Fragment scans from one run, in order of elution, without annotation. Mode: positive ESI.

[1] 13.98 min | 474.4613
Ion m/z | Relative
90.9811 | 12.2
135.0006 | 29.3
137.0665 | 9.5
185.8875 | 12.6
200.9521 | 37.5
226.9635 | 13.5
265.9537 | 9.0
268.9578 | 19.0
270.9773 | 25.7
271.9854 | 8.1
284.0941 | 8.6
336.9186 | 17.4
359.8673 | 10.6
404.9145 | 9.0
415.3168 | 11.5
440.2381 | 12.2
471.3422 | 9.7
472.2087 | 11.3
472.3188 | 18.1
472.4120 | 13.1
472.4778 | 24.4
474.4632 | 100.0

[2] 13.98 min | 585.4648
Ion m/z | Relative
135.0034 | 15.3
150.1301 | 15.1
158.9669 | 24.3
216.9249 | 13.6
226.9445 | 20.4
239.1028 | 16.5
243.9388 | 12.1
279.9331 | 12.4
303.1586 | 12.4
312.9705 | 14.8
319.1196 | 12.6
354.9760 | 14.3
362.9356 | 13.1
365.1304 | 11.9
448.9582 | 13.6
450.9973 | 13.4
453.2867 | 12.4
499.8877 | 12.6
518.8267 | 12.1
546.4770 | 17.5
568.5052 | 12.9
585.4665 | 100.0

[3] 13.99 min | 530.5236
Ion m/z | Relative
135.0054 | 6.3
158.9634 | 4.8
200.9484 | 9.2
213.0033 | 4.7
217.0979 | 5.1
226.9519 | 6.0
268.9579 | 4.2
309.9956 | 4.9
317.9050 | 4.3
336.9208 | 7.6
394.8698 | 5.5
397.9248 | 4.5
404.3222 | 4.8
463.3590 | 5.0
473.4985 | 4.5
488.4384 | 5.4
527.4340 | 4.8
527.7379 | 5.9
528.3644 | 4.5
528.4523 | 4.5
528.5524 | 4.6
530.5268 | 100.0

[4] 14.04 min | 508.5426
Ion m/z | Relative
102.0938 | 1.0
172.1734 | 0.9
197.9766 | 1.0
216.9250 | 0.8
254.2913 | 1.0
256.2629 | 10.3
256.2947 | 2.0
257.2647 | 4.0
284.2955 | 7.3
285.2945 | 4.3
287.9651 | 0.9
307.9564 | 1.1
312.3209 | 1.1
341.3612 | 0.8
355.3738 | 0.9
396.4268 | 0.8
437.8823 | 1.0
464.5175 | 0.8
466.3758 | 1.6
506.3104 | 1.3
506.5352 | 0.9
508.5459 | 100.0

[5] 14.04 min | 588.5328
Ion m/z | Relative
135.0027 | 10.1
150.1278 | 21.3
173.1279 | 10.1
200.9504 | 12.3
248.8826 | 11.0
251.1799 | 9.0
273.1422 | 11.0
296.9089 | 9.3
303.1935 | 13.2
343.0897 | 8.8
347.9321 | 8.8
420.9004 | 9.2
480.9636 | 9.5
518.9646 | 9.7
520.4119 | 9.0
543.3601 | 11.0
585.4689 | 13.9
586.3434 | 11.4
586.4724 | 23.6
586.5217 | 11.2
586.5976 | 18.1
588.5364 | 100.0

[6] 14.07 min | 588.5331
Ion m/z | Relative
107.9629 | 5.0
130.9866 | 4.9
135.0036 | 5.4
181.9499 | 6.3
204.0856 | 7.0
231.1687 | 5.7
265.9377 | 5.3
270.9659 | 5.6
282.2810 | 5.2
283.2831 | 5.0
310.3076 | 4.9
324.8983 | 6.4
336.9228 | 6.1
357.2033 | 6.5
430.9055 | 6.3
454.8647 | 4.9
518.9597 | 4.9
553.4128 | 5.3
585.3755 | 6.5
585.4684 | 18.2
586.3723 | 5.9
588.5357 | 100.0

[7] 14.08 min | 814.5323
Ion m/z | Relative
135.0007 | 16.6
135.0996 | 18.8
150.1279 | 100.0
151.1296 | 25.1
158.9595 | 8.2
184.0683 | 8.7
218.9288 | 9.1
260.9566 | 8.2
270.9794 | 9.8
294.9335 | 9.6
311.9154 | 8.0
357.2259 | 9.1
362.9435 | 8.2
403.2706 | 10.4
486.4262 | 9.8
686.9169 | 9.6
746.8895 | 10.4
781.0812 | 8.2
810.0002 | 8.8
811.5303 | 8.4
811.6013 | 9.8
814.5340 | 33.4

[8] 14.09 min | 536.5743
Ion m/z | Relative
135.0000 | 11.2
197.9733 | 10.3
200.9535 | 9.9
212.2407 | 9.7
268.2930 | 9.4
271.2447 | 9.4
282.2828 | 10.3
284.2950 | 17.1
284.3363 | 9.2
285.3372 | 9.2
309.2712 | 10.3
314.9989 | 11.2
333.8889 | 9.0
354.9017 | 8.8
397.9294 | 12.3
401.9294 | 9.6
402.8236 | 9.0
494.1120 | 9.9
518.5872 | 9.2
533.3911 | 8.8
534.5587 | 9.0
536.5760 | 100.0

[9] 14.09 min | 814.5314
Ion m/z | Relative
135.0055 | 8.2
149.9671 | 6.9
150.1277 | 100.0
151.1290 | 21.2
184.0798 | 7.3
217.1100 | 11.6
252.8706 | 7.7
265.2472 | 8.1
270.9797 | 21.7
314.2223 | 7.7
363.9381 | 8.5
372.9304 | 7.3
473.4041 | 10.0
533.4646 | 8.0
612.8682 | 7.5
674.9006 | 7.1
746.8469 | 6.6
785.9786 | 8.7
810.5338 | 8.2
811.6989 | 7.3
812.5848 | 10.5
814.5346 | 34.2

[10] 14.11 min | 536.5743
Ion m/z | Relative
150.9752 | 9.9
158.9647 | 9.6
164.1401 | 10.1
169.0955 | 11.0
197.9725 | 8.8
200.9562 | 7.2
217.1011 | 8.3
227.9664 | 8.0
247.9010 | 8.8
256.2713 | 8.8
264.2673 | 17.5
265.9627 | 23.8
270.3177 | 12.8
284.2894 | 11.2
285.3000 | 7.6
309.2675 | 9.6
311.3359 | 9.0
336.9357 | 7.2
469.3680 | 8.7
492.5601 | 7.4
533.3723 | 9.1
536.5797 | 100.0

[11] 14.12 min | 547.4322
Ion m/z | Relative
95.0814 | 32.4
130.9981 | 39.6
150.1352 | 39.6
175.9598 | 38.5
207.0190 | 26.9
226.8680 | 27.5
243.9405 | 26.9
262.1606 | 32.4
263.1637 | 28.6
272.9878 | 27.5
298.3459 | 50.5
342.8688 | 28.6
342.9867 | 28.0
464.5212 | 28.0
481.3569 | 30.2
504.2363 | 32.4
506.4285 | 29.1
508.5431 | 68.1
512.0604 | 28.0
545.3703 | 65.4
545.5026 | 29.1
547.4350 | 100.0

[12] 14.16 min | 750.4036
Ion m/z | Relative
135.0103 | 17.6
150.1279 | 13.6
154.0325 | 11.8
177.0305 | 13.2
200.8854 | 12.3
224.0050 | 13.4
226.9547 | 19.2
227.2605 | 12.1
240.2044 | 25.4
406.9637 | 11.8
452.8463 | 13.4
522.5795 | 16.5
617.8880 | 13.6
694.3328 | 18.8
694.3695 | 17.0
709.3759 | 100.0
709.9848 | 16.1
710.3802 | 99.8
711.3817 | 57.4
712.3732 | 14.5
724.7982 | 12.5
748.5410 | 14.1

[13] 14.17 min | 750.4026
Ion m/z | Relative
135.0036 | 8.3
150.1270 | 6.9
208.8844 | 7.1
226.9516 | 11.2
234.8995 | 7.3
268.9679 | 7.1
282.1053 | 6.7
343.2077 | 7.6
406.9519 | 7.3
430.9283 | 6.2
495.5857 | 6.3
544.8736 | 6.3
598.8428 | 6.4
604.4860 | 6.6
693.3543 | 9.1
709.3779 | 100.0
710.3842 | 68.7
711.3808 | 61.8
712.3816 | 31.0
713.3893 | 7.2
748.5853 | 6.2
750.3973 | 10.7

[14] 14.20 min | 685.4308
Ion m/z | Relative
135.0091 | 13.5
136.1121 | 8.5
147.1242 | 9.9
148.1107 | 8.4
174.9503 | 8.7
226.9503 | 15.1
233.9124 | 9.9
242.9221 | 10.7
363.9265 | 10.7
368.9133 | 8.0
392.8835 | 8.7
412.8617 | 8.5
447.9053 | 9.0
479.8648 | 8.4
515.8867 | 9.4
593.4689 | 12.5
617.5118 | 20.8
617.5773 | 10.0
619.5182 | 13.1
621.5602 | 8.2
683.4251 | 11.7
685.4322 | 100.0

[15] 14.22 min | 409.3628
Ion m/z | Relative
107.9672 | 8.3
109.0993 | 4.1
129.9933 | 5.9
135.0040 | 10.4
135.1165 | 4.8
148.0018 | 4.3
190.9197 | 4.8
235.9105 | 4.5
270.9744 | 5.5
274.9744 | 4.8
297.2764 | 5.5
353.3213 | 3.9
368.9555 | 6.8
406.1979 | 2.8
406.8038 | 2.7
407.2013 | 5.1
407.2335 | 3.0
407.4062 | 3.2
409.3644 | 100.0

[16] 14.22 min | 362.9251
Ion m/z | Relative
90.9751 | 14.4
129.9887 | 9.8
158.9627 | 68.6
159.9650 | 7.0
160.9760 | 5.9
177.0943 | 12.9
226.9503 | 100.0
227.9512 | 11.1
230.0628 | 9.6
240.0614 | 10.2
242.0761 | 12.4
294.2063 | 8.9
295.0023 | 9.1
296.9093 | 15.5
306.1083 | 8.1
317.1963 | 7.2
344.2523 | 8.5
361.2171 | 5.2

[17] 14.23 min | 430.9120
Ion m/z | Relative
90.9767 | 9.5
129.9842 | 8.3
149.0958 | 8.6
158.9639 | 28.0
162.0509 | 8.3
163.1091 | 11.1
165.0928 | 9.3
184.9800 | 12.4
197.9684 | 8.5
201.1256 | 8.1
205.1278 | 9.2
226.9503 | 100.0
227.9485 | 8.1
228.9683 | 9.8
323.1540 | 9.3
347.1275 | 9.5
362.9173 | 10.2
362.9373 | 18.7
393.2980 | 8.5
428.3320 | 9.2
429.3248 | 16.6
429.3668 | 13.5

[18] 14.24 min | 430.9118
Ion m/z | Relative
135.0007 | 6.5
150.1253 | 7.2
158.9644 | 19.9
158.9873 | 7.0
173.0938 | 7.1
184.9879 | 5.0
205.1275 | 10.4
226.9514 | 100.0
227.0064 | 4.2
229.1698 | 6.0
252.1175 | 4.8
254.2519 | 4.2
302.2550 | 4.8
325.9716 | 5.2
362.9283 | 5.4
391.3185 | 4.6
393.3013 | 6.2
406.9758 | 5.5
428.3107 | 4.2
429.2915 | 4.9
429.3434 | 4.5
429.3612 | 6.1

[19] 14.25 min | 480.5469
Ion m/z | Relative
135.0007 | 8.9
158.9595 | 6.5
206.8957 | 6.6
216.9220 | 4.3
217.1068 | 6.5
218.9228 | 7.2
226.9457 | 10.6
242.2873 | 8.3
256.2710 | 8.0
270.9756 | 4.4
279.8667 | 4.9
287.1820 | 5.5
398.9816 | 7.3
410.1740 | 9.9
412.3372 | 5.3
412.8506 | 5.3
413.3077 | 5.2
415.2927 | 7.2
423.3414 | 7.5
476.7391 | 4.4
478.5393 | 9.0
480.5495 | 100.0

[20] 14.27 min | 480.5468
Ion m/z | Relative
150.1350 | 15.0
190.9166 | 6.2
216.9219 | 5.4
218.9138 | 11.9
226.9485 | 9.6
242.2800 | 7.0
243.9526 | 9.2
255.9301 | 5.4
256.3059 | 9.8
257.2661 | 10.3
265.9602 | 5.9
268.3055 | 8.4
270.3141 | 6.0
313.0092 | 8.1
343.9194 | 5.4
364.8871 | 7.6
426.3563 | 5.4
433.2673 | 9.8
443.0236 | 5.9
478.3855 | 6.3
478.5346 | 10.3
480.5490 | 100.0

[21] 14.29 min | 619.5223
Ion m/z | Relative
129.9817 | 42.0
158.9620 | 47.6
173.0764 | 57.3
191.9568 | 43.4
226.9427 | 39.2
232.1864 | 48.2
274.9281 | 40.6
325.3252 | 46.1
335.2680 | 52.4
350.9343 | 39.9
413.9781 | 67.8
415.9525 | 42.0
455.9814 | 100.0
478.0026 | 42.0
540.0018 | 58.7
540.0573 | 52.4
558.0098 | 47.6
571.4324 | 43.4
616.4800 | 42.0
617.4214 | 86.7
617.4874 | 93.0
619.5276 | 81.8

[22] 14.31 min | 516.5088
Ion m/z | Relative
135.0052 | 7.6
135.1070 | 7.8
136.0038 | 8.7
143.0106 | 7.5
176.0652 | 8.2
200.9530 | 9.0
226.9512 | 25.8
227.9480 | 6.8
243.9395 | 14.9
265.9602 | 7.0
270.3141 | 7.9
270.9738 | 14.4
294.9324 | 7.3
314.9983 | 10.9
362.9281 | 6.8
431.2977 | 7.1
446.9405 | 7.6
513.5125 | 8.7
514.4268 | 10.1
514.4989 | 8.7
514.8602 | 7.1
516.5093 | 100.0

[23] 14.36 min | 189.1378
Ion m/z | Relative
121.0793 | 6.9
132.0821 | 4.4
133.0055 | 3.2
133.0881 | 8.4
134.0966 | 50.5
135.0977 | 4.3
136.0479 | 2.5
136.0873 | 4.7
145.9507 | 2.6
148.1153 | 3.2
149.1183 | 48.3
150.1257 | 7.4
155.8284 | 5.8
158.0799 | 5.8
159.1025 | 5.5
161.1264 | 6.2
172.0715 | 4.2
173.1042 | 6.7
174.1183 | 11.0
187.0943 | 3.6
187.1242 | 9.3
189.1376 | 100.0

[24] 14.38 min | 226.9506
Ion m/z | Relative
90.9736 | 30.9
100.1124 | 53.7
109.1033 | 31.7
111.1144 | 96.0
128.1413 | 39.9
139.0614 | 38.2
142.1600 | 100.0
145.0913 | 32.5
158.9651 | 56.1
166.1553 | 39.9
166.1861 | 25.2
175.1475 | 41.5
182.8907 | 48.8
184.2057 | 37.4
198.1166 | 35.8
225.1395 | 43.1

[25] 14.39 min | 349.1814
Ion m/z | Relative
92.9681 | 8.3
164.1400 | 7.5
221.0896 | 7.1
226.9517 | 4.9
227.1227 | 8.5
263.1248 | 6.9
278.1846 | 5.9
292.9681 | 4.1
294.1172 | 3.6
296.1344 | 2.8
332.1493 | 3.9
334.1539 | 5.7
335.1369 | 4.8
347.1530 | 3.9
347.2568 | 4.8
347.3495 | 6.9
349.1835 | 100.0

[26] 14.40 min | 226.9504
Ion m/z | Relative
90.9813 | 44.7
129.1459 | 45.7
142.1553 | 67.0
158.9630 | 61.2
182.0950 | 52.4
184.2085 | 100.0
199.1125 | 29.1
201.1622 | 55.3
210.1142 | 42.7
211.1226 | 31.1
225.1357 | 34.0
225.2103 | 51.5

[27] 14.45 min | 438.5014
Ion m/z | Relative
134.9983 | 11.7
150.1301 | 11.9
158.9719 | 9.2
170.1657 | 13.0
173.0806 | 9.4
176.9377 | 12.4
185.1258 | 10.2
189.1360 | 8.9
226.9515 | 9.4
235.0823 | 10.2
271.9788 | 8.3
350.3900 | 9.4
354.9796 | 7.3
370.9644 | 11.1
371.1867 | 10.2
372.1690 | 8.1
393.4392 | 9.8
427.1908 | 6.8
435.1251 | 6.2
436.2260 | 9.8
436.4255 | 8.7
438.5032 | 100.0

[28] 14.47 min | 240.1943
Ion m/z | Relative
95.0814 | 3.1
97.1006 | 5.3
107.0880 | 6.2
108.1016 | 5.4
121.1080 | 5.8
135.0124 | 7.6
139.1131 | 6.3
163.1472 | 7.0
166.1196 | 5.9
180.1799 | 6.6
181.1613 | 13.6
200.1952 | 5.0
214.8461 | 3.6
222.1903 | 10.8
223.1364 | 4.7
223.1929 | 6.9
240.1940 | 100.0

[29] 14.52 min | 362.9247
Ion m/z | Relative
134.0929 | 9.4
148.1148 | 7.9
150.1261 | 13.5
158.9621 | 100.0
159.9666 | 10.9
184.0166 | 8.9
184.0760 | 8.6
217.0325 | 6.0
225.0359 | 9.1
226.9503 | 70.2
227.9472 | 13.9
228.9489 | 8.1
230.0542 | 18.0
231.0618 | 14.7
232.0582 | 15.9
234.8709 | 8.4
240.0476 | 7.9
241.0570 | 10.0
242.0529 | 9.4
254.0763 | 7.5
360.1944 | 7.3
360.3795 | 8.9

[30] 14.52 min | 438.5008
Ion m/z | Relative
214.2501 | 5.6
226.9507 | 11.6
242.2481 | 7.0
242.2825 | 9.2
305.0941 | 6.0
308.0037 | 6.0
323.1270 | 3.2
326.2614 | 7.1
378.1928 | 5.5
378.9091 | 4.8
379.9016 | 4.0
436.1039 | 2.7
436.2452 | 5.7
436.4115 | 3.7
438.5026 | 100.0

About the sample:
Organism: Actinomyces naeslundii
MS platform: maXis
Study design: Oral bacterial isolate Actinomyces naeslundii was grown anaerobically in SHI medium and sampled at several time points to profile secreted peptidic small molecules by LC-MS/MS. The design compares extracts at different growth times, with two replicates each.
Material: bacterial culture extract
Medium: SHI medium
Time: 24 h
Project: Actinomyces naeslundi oral isolate
Accession: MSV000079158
